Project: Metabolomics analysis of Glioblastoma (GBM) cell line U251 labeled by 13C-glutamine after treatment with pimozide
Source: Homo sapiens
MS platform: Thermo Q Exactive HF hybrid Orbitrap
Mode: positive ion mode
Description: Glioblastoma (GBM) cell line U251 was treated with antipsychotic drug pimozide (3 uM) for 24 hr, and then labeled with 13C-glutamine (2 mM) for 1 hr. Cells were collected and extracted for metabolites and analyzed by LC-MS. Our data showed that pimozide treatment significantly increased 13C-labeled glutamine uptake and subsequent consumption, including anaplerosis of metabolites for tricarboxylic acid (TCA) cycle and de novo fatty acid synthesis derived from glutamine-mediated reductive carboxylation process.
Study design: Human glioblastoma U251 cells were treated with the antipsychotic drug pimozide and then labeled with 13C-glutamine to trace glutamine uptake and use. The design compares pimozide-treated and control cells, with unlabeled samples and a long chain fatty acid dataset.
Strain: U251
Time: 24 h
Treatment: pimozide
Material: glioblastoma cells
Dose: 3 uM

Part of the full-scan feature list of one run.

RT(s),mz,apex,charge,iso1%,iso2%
715,124.076,2.3e5,-,-,-
716,301.104,2.3e5,-,-,-
716,357.130,2.1e5,-,-,-
716,222.112,1.8e5,-,-,-
716,126.966,1.7e5,-,-,-
717,220.118,3.4e5,-,-,-
717,80.172,1.8e5,-,-,-
717,131.081,1.6e5,-,-,-
717,125.059,2.2e5,-,-,-
718,247.099,3.5e5,-,-,-
719,120.102,2.9e5,-,-,-
719,364.701,2.3e5,2,32,-
719,223.094,1.7e5,-,-,-
720,209.078,2.5e5,-,-,-
720,419.189,1.9e5,-,-,-
721,443.224,1.7e5,-,-,-
721,197.079,2.1e5,-,-,-
721,144.102,1.8e5,-,-,-
721,253.104,1.8e5,-,-,-
722,401.178,1.7e5,-,-,-
722,269.136,3.2e5,-,-,-
722,327.200,2.8e5,-,-,-
722,313.162,2.4e5,-,-,-
724,238.164,4.1e5,-,-,-
724,218.138,2.4e5,-,-,-
724,299.089,3.3e5,-,-,-
724,235.117,2.8e5,-,-,-
725,252.144,8.7e5,-,-,-
725,257.099,2.7e5,-,-,-
725,155.154,3.6e5,-,-,-
727,220.118,4.3e5,-,-,-
729,267.144,1.7e5,-,-,-
729,284.170,1.2e6,1,14,-
730,254.159,2.7e5,-,-,-
730,237.133,2.4e5,-,-,-
730,358.206,2.0e5,-,-,-
731,205.154,2.5e5,-,-,-
731,270.191,2.0e5,-,-,-
734,710.218,7.5e5,-,-,-
734,827.753,5.1e5,-,-,-
